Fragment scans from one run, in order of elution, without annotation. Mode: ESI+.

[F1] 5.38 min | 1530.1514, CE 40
125.000 220
184.074 999
184.113 10
185.077 51
186.078 12
198.090 13
575.504 67
716.559 19
718.574 28
719.578 37
720.583 17
746.572 53
758.571 43
772.586 49
784.586 56
810.602 12
811.606 23
812.605 16
1530.161 144

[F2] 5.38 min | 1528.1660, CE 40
125.000 199
184.074 999
184.112 10
185.077 44
198.089 13
717.564 10
718.575 121
744.590 28
784.586 17
785.591 13
810.602 78
811.605 23
812.610 11
1528.168 115

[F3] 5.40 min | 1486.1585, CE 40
104.108 27
125.000 211
184.074 999
185.077 30
198.089 15
718.575 136
719.579 11
768.591 137
769.595 25
770.598 13
1486.158 107

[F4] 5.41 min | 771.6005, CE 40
56.050 10
60.082 72
61.085 15
71.074 34
86.097 310
87.100 90
98.985 35
104.108 26
125.000 223
126.004 27
127.004 39
184.074 999
185.077 322
186.078 225
187.081 26
771.600 18

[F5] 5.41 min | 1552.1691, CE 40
125.000 206
184.074 999
198.089 13
742.574 13
768.591 179
784.586 101
810.601 31
1552.172 98

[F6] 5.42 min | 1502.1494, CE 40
104.108 25
125.000 201
184.074 999
185.077 20
198.089 15
717.563 10
718.575 172
744.589 12
784.586 101
785.591 16
1502.155 112

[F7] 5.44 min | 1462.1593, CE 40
104.108 26
125.000 208
184.035 13
184.074 999
185.077 31
198.089 14
718.575 136
719.580 27
720.582 13
744.591 129
745.593 10
746.576 15
1462.156 123

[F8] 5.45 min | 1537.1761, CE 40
125.000 212
184.074 999
185.077 63
198.089 13
742.576 18
743.579 16
744.593 15
768.591 92
769.594 101
794.606 55
795.611 55
1537.179 104

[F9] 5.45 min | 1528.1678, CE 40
125.000 212
184.074 999
185.077 17
198.089 12
718.575 137
744.591 57
784.586 35
810.601 77
1528.169 137

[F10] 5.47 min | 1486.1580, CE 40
104.108 25
125.000 197
184.074 999
185.077 71
198.089 16
718.575 85
719.579 87
744.591 18
745.594 16
768.591 72
769.594 78

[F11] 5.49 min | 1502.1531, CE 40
104.108 26
125.000 200
184.074 999
198.089 14
718.575 208
784.586 119
1502.155 110

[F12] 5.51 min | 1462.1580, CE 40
104.108 29
125.000 210
184.074 999
185.077 11
198.089 16
718.575 155
744.591 155
1462.160 126

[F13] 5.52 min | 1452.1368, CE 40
104.108 27
125.000 207
184.074 999
198.089 13
718.575 215
734.570 116
1452.139 148

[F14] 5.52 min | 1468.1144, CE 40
104.108 21
125.000 197
184.034 13
184.074 999
602.523 10
734.570 100
744.591 214
1468.135 49

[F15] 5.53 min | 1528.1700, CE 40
125.000 216
184.074 999
185.077 66
198.089 14
718.575 27
719.579 26
744.592 70
745.595 63
784.586 40
785.590 38
794.606 15
795.611 18
810.602 15
811.607 17

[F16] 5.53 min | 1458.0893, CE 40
104.108 18
125.000 194
184.034 12
184.073 999
734.570 320
735.571 11

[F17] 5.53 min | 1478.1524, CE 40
104.108 27
125.000 220
184.074 999
198.089 13
734.570 108
744.591 197
1478.156 127

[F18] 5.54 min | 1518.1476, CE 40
125.000 210
184.074 999
198.089 13
734.570 152
784.586 151
794.606 23
1518.151 131

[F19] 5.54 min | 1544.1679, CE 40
125.000 237
184.033 10
184.074 999
185.077 60
198.089 13
734.570 91
735.574 80
810.602 84
811.605 95

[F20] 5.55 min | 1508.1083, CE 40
104.108 16
125.000 210
184.074 999
185.077 67
784.587 193
785.590 209

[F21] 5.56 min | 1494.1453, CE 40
104.108 23
125.000 220
184.043 10
184.074 999
198.089 11
734.571 137
744.592 12
760.586 141
770.606 14
1494.151 127

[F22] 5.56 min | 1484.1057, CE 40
104.108 17
125.000 203
184.074 999
184.113 10
734.570 149
760.586 215

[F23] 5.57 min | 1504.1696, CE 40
104.108 26
125.000 219
184.074 999
184.114 10
185.077 70
198.089 14
734.570 27
735.573 24
744.591 68
745.594 70
760.586 38
761.589 39
770.606 41
771.610 43

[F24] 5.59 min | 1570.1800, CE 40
125.000 213
184.035 10
184.074 999
198.089 14
734.571 16
760.586 160
810.602 157
836.618 18
1570.182 130

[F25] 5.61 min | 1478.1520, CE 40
104.108 26
125.000 202
184.034 12
184.074 999
185.077 14
198.089 12
718.576 154
734.571 26
744.591 42
760.587 85
1478.155 121

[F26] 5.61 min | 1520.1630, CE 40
125.000 215
184.073 999
198.089 13
760.585 269
774.601 12
1520.163 114

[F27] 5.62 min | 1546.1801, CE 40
125.000 229
184.034 11
184.073 999
185.077 67
198.089 13
760.586 88
761.589 86
786.601 90
787.604 91

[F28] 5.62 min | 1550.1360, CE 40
125.000 199
184.034 10
184.073 999
185.077 13
760.585 372
761.587 19

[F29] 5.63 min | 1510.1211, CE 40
104.108 16
125.000 189
184.073 999
184.113 12
760.585 385
761.587 19

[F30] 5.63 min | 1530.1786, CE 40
125.000 205
184.074 999
184.112 10
185.077 42
198.089 12
760.586 110
761.589 46
762.591 28
768.590 11
769.595 21
770.605 156
1530.183 140

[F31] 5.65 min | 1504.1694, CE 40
104.108 25
125.000 213
184.074 999
184.113 10
185.077 30
198.089 14
744.591 171
760.586 113
761.589 41
762.592 22
1504.167 120

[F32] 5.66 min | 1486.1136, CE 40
104.108 16
125.000 207
184.034 10
184.073 999
185.077 25
760.585 319
761.589 47
762.592 22
786.600 27

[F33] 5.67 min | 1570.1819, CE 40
125.000 222
184.074 999
198.089 13
760.586 171
810.601 172
1570.182 137

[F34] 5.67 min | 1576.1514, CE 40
125.000 193
184.074 999
185.077 25
186.078 10
760.586 30
786.602 324
787.605 28
788.608 16
789.609 12

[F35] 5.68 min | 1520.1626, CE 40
125.000 212
184.073 999
198.089 13
760.585 362
774.601 17
1520.164 185

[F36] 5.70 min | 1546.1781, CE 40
125.000 194
184.073 999
198.089 14
760.585 167
786.601 171
1546.180 151

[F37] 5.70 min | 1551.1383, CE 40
125.000 203
184.073 999
184.113 12
185.077 88
186.078 23
760.586 177
761.589 172
762.591 14

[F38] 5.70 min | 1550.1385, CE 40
125.000 213
184.073 999
185.077 83
186.078 39
760.585 234
761.588 39
762.591 26
763.594 20
787.603 22
788.607 30
789.610 21

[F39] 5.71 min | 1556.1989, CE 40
125.000 215
184.073 999
185.077 24
198.089 14
770.606 176
786.601 102
787.605 20
796.620 17
1556.200 116

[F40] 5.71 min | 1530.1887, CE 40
125.000 211
184.034 11
184.073 999
185.077 35
744.591 104
760.585 35
770.606 61
786.601 85
787.604 48
788.608 29
1530.185 97

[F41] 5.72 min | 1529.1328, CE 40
125.000 200
184.074 999
185.077 62
760.584 18
761.590 16
786.601 172
787.604 185

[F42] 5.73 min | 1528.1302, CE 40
125.000 200
184.074 999
760.585 33
786.601 315
787.604 11

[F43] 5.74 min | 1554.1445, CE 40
125.000 206
184.035 12
184.073 999
185.077 11
760.586 15
768.591 35
786.601 280

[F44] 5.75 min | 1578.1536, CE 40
125.000 205
184.033 10
184.074 999
185.077 62
186.078 16
786.602 229
787.605 100
788.608 58

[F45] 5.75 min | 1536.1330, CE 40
125.000 208
184.074 999
184.113 12
185.077 27
627.536 16
749.589 16
760.586 17
786.601 284
787.604 28
788.607 11

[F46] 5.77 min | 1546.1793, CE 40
125.000 204
184.073 999
198.089 15
760.586 150
786.602 152
1546.182 124

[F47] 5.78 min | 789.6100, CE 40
60.082 84
61.085 16
71.074 42
86.097 341
87.100 97
98.985 39
104.108 21
125.000 241
126.004 29
127.004 47
184.074 999
185.077 351
186.078 243
187.081 30
789.613 35

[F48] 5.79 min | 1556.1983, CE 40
125.000 218
184.073 999
185.077 55
198.089 11
760.585 15
768.590 13
769.594 22
770.605 104
786.601 84
787.604 63
788.608 34
796.621 28
1556.198 116

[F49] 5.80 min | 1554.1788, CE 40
125.000 206
184.074 999
184.113 12
760.588 13
768.591 103
786.602 221
794.607 13
1554.186 83

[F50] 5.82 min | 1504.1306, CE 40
104.108 16
125.000 197
184.073 999
718.575 31
786.601 353
787.606 11

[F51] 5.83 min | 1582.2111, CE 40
125.000 219
184.034 11
184.074 999
185.077 55
198.089 13
769.593 14
770.605 39
786.601 69
787.605 29
788.608 13
794.605 12
795.609 22
796.621 108
812.617 35
813.621 31
814.622 16
1582.214 127

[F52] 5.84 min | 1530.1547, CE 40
125.000 215
184.073 999
184.114 10
185.077 65
718.575 33
719.578 28
786.601 36
787.604 40
812.617 127
813.620 150

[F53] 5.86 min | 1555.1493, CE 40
125.000 206
184.073 999
185.077 60
786.601 180
787.604 184

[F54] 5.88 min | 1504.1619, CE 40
104.108 19
125.000 206
184.034 11
184.073 999
718.575 93
760.586 26
786.601 225
1504.170 84

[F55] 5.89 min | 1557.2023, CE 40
125.000 207
184.074 999
184.113 12
185.077 80
627.536 25
744.592 25
745.594 21
770.607 52
771.610 52
786.601 39
787.604 57
788.608 28
789.610 12
812.617 54
813.620 59
1557.204 100

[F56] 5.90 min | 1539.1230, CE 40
109.102 10
119.086 15
125.000 193
184.074 999
185.077 62
341.305 25
342.309 19
627.535 92
628.539 189
629.542 154
630.545 51
770.606 172
771.610 174

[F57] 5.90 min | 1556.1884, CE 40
125.000 208
184.073 999
184.112 11
185.077 39
744.591 38
770.606 62
786.601 65
787.604 57
788.608 32
812.617 89
1556.202 66

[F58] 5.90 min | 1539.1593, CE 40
109.102 11
119.086 12
125.000 200
184.073 999
185.077 60
341.305 24
342.309 22
627.535 98
628.539 205
629.542 161
630.544 54
653.551 10
654.555 11
770.606 169
771.610 165

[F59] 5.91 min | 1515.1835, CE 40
125.000 221
184.073 999
185.077 77
186.078 10
603.535 19
604.538 40
605.542 32
627.535 22
628.539 44
629.542 36
630.544 12
744.591 46
745.594 56
746.598 23
747.602 10
770.606 95
771.610 100
796.621 10
797.626 11
1515.194 70

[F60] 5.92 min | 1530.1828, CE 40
125.000 213
184.073 999
184.114 11
185.077 14
718.575 13
744.591 85
760.586 18
761.588 15
770.606 17
786.601 176
812.617 31
1530.186 104

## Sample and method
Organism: Homo sapiens; Rickettsia parkeri
Instrument: Thermo Q Exactive HF hybrid Orbitrap
Sample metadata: material: A549 cells; strain: A549; treatment: Rickettsia parkeri infection; time: 4 days
Data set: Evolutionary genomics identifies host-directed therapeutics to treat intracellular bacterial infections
